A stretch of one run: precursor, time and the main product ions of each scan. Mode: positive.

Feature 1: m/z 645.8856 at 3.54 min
m/z,Relative intensity
644.009,100
133.086,14
645.889,12
254.145,10
180.103,9
598.698,9
280.987,9
637.382,8
506.045,8
591.326,8
643.881,8
182.952,8
213.167,8
589.411,8

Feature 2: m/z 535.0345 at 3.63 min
m/z,Relative intensity
535.032,100
302.992,77
348.979,47
188.076,27
303.997,23
241.011,16
144.066,15
278.988,15
533.040,14
295.149,13
120.087,13
325.006,13
482.936,13
318.015,12

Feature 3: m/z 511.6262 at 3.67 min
m/z,Relative intensity
89.044,100
233.796,89
188.104,81
413.263,74
219.022,70
366.037,70
81.070,69
144.070,69
235.790,63
127.832,61
201.948,61
219.109,61
234.086,59
338.157,59

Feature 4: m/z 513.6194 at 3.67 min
m/z,Relative intensity
513.621,100
511.278,50
511.605,43
166.091,33
413.294,21
197.100,20
270.182,20
89.061,20
210.120,19
135.090,19
177.120,18
207.111,18
321.129,18
262.078,17

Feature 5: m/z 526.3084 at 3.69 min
m/z,Relative intensity
177.113,100
188.103,82
133.082,79
144.075,66
455.941,49
89.062,48
254.137,44
182.056,43
353.218,43
513.530,42
197.086,40
137.063,37
301.846,37
372.724,37

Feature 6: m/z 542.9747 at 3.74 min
m/z,Relative intensity
542.972,100
133.085,62
89.059,61
156.077,61
177.113,49
232.130,44
188.105,33
166.089,27
221.133,25
168.109,23
510.338,20
492.327,19
481.246,18
87.043,18

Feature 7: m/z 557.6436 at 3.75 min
m/z,Relative intensity
133.085,100
557.644,81
177.113,39
555.641,28
210.117,23
555.304,19
144.075,17
554.234,16
168.106,14
124.086,14
221.143,13
166.102,13
321.123,13
476.582,11

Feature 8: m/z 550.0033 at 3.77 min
m/z,Relative intensity
133.088,100
177.111,94
89.059,91
102.066,42
199.129,39
87.042,37
164.106,23
221.138,22
155.097,20
168.106,20
175.094,20
294.839,18
548.316,18
186.114,18

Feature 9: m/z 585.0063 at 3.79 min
m/z,Relative intensity
343.162,100
89.060,87
133.086,72
166.087,42
124.082,35
235.788,31
353.229,29
254.147,27
210.116,27
117.090,26
419.222,21
161.123,20
465.225,19
178.116,17

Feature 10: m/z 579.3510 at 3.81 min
m/z,Relative intensity
177.112,100
133.087,90
89.059,75
199.127,29
146.091,24
188.105,21
80.056,19
144.075,19
221.139,19
102.070,17
175.092,14
115.079,14
131.074,14
186.120,12

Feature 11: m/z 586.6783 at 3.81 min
m/z,Relative intensity
343.166,100
89.061,42
133.086,27
177.112,26
210.115,15
254.143,13
586.670,13
199.125,11
265.169,11
188.105,10
584.653,9
389.270,8
467.253,7
265.811,7

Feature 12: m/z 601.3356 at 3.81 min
m/z,Relative intensity
601.337,100
599.674,33
599.335,30
89.058,25
254.146,23
133.086,20
188.101,17
221.138,15
144.079,14
232.131,13
582.576,12
516.779,12
594.345,11
594.679,11

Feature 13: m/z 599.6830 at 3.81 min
m/z,Relative intensity
133.084,100
177.113,65
89.062,36
166.090,32
255.149,26
210.115,25
178.113,25
584.272,23
509.494,22
87.043,21
280.821,20
355.220,19
355.260,18
590.706,18

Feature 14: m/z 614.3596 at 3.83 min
m/z,Relative intensity
133.086,100
614.356,89
89.063,54
210.117,52
608.700,36
168.106,32
558.022,28
144.077,27
321.095,27
232.133,26
265.163,25
263.104,25
243.129,24
609.014,23

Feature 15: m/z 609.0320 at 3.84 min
m/z,Relative intensity
133.086,100
89.059,86
177.111,59
199.122,50
146.095,43
180.105,33
204.090,33
155.099,32
124.079,27
166.093,24
80.054,21
221.137,21
484.248,20
303.166,19

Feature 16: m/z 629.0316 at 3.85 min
m/z,Relative intensity
629.038,100
133.085,93
89.059,65
177.115,61
221.134,42
531.387,36
549.397,36
144.071,35
623.690,33
134.093,31
166.091,29
298.171,29
188.106,28
254.145,27

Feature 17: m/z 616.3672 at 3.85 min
m/z,Relative intensity
245.936,100
269.941,68
287.947,63
331.953,61
475.995,59
243.939,58
393.970,57
413.974,53
540.005,52
558.015,51
212.913,49
351.959,48
246.920,47
274.935,44

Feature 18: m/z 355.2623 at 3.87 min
m/z,Relative intensity
355.265,100
353.247,17
187.145,16
147.118,16
313.217,13
145.101,12
171.120,11
345.352,11
211.146,11
110.978,10
187.117,10
309.145,10
133.103,9
178.078,9

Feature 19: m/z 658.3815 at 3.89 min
m/z,Relative intensity
133.085,100
146.095,72
177.113,65
89.060,59
221.138,57
199.121,56
210.115,51
337.871,43
175.097,42
656.743,39
178.120,38
335.012,38
270.847,36
653.388,35

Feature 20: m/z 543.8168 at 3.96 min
m/z,Relative intensity
89.059,100
133.086,91
177.111,72
188.103,56
232.130,36
166.091,34
102.069,29
155.103,22
168.109,22
144.075,21
210.121,21
117.090,18
221.143,17
221.118,17

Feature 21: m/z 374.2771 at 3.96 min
m/z,Relative intensity
355.266,100
356.262,33
231.174,12
221.147,10
313.223,10
201.170,10
189.126,9
179.158,9
159.115,8
173.129,8
347.057,8
161.142,8
355.226,7
358.001,7

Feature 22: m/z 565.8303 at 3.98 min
m/z,Relative intensity
89.060,100
133.085,66
177.113,49
144.075,45
232.129,45
254.144,37
166.090,33
221.140,28
545.223,24
309.191,22
210.113,19
555.116,19
201.108,18
204.767,17

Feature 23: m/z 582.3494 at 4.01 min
m/z,Relative intensity
89.059,100
133.086,79
177.112,70
124.080,30
221.139,28
144.080,22
87.043,20
166.092,16
155.097,15
188.102,14
232.130,13
146.093,12
168.106,12
190.120,12

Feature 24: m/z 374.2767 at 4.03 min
m/z,Relative intensity
355.263,100
356.267,33
374.277,20
159.116,15
247.167,13
199.149,11
147.116,9
213.165,8
337.253,7
245.157,7
227.180,6
357.269,6
135.120,6
160.117,5

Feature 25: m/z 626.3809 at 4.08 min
m/z,Relative intensity
623.031,100
624.036,25
89.060,22
133.085,16
177.111,11
541.013,6
155.096,5
146.094,5
168.110,5
247.931,5
188.107,5
221.139,5
102.067,5
117.091,4

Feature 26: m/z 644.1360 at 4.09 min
m/z,Relative intensity
133.086,100
89.059,62
221.139,42
177.113,40
124.080,20
80.054,16
102.067,12
199.124,12
168.109,12
265.165,12
188.104,12
146.093,10
87.042,8
131.070,8

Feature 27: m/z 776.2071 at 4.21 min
m/z,Relative intensity
89.060,100
133.086,97
177.111,77
221.140,41
124.081,25
243.154,22
199.126,21
102.068,19
87.042,19
168.107,17
265.163,16
190.122,15
117.091,14
155.099,14

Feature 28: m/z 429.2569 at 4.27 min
m/z,Relative intensity
429.259,100
133.083,5
80.055,4
89.057,3
229.901,3
412.986,3
131.136,2
102.065,2
418.973,2
256.188,2
175.079,2
237.065,2
124.070,2
129.988,2

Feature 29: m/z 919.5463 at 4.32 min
m/z,Relative intensity
133.085,100
89.058,66
177.109,54
221.137,50
199.126,23
265.164,23
146.092,23
243.150,22
87.043,20
918.026,18
124.079,17
117.090,15
155.097,15
917.786,15

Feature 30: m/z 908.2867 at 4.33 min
m/z,Relative intensity
133.085,100
89.058,71
177.110,67
243.150,35
87.044,32
199.122,30
124.078,27
221.136,27
168.105,23
265.161,22
80.053,19
102.067,18
146.093,16
117.089,15

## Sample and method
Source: Homo sapiens
MS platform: impact
Study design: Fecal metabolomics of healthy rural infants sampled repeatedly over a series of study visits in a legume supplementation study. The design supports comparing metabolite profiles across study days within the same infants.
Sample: clinical group: healthy; method: C18 reverse phase, ESI positive, Maxis Impact HD; material: feces; extract: ethanol-water (9:1); time: day 18
Study: Malawi Legume Study
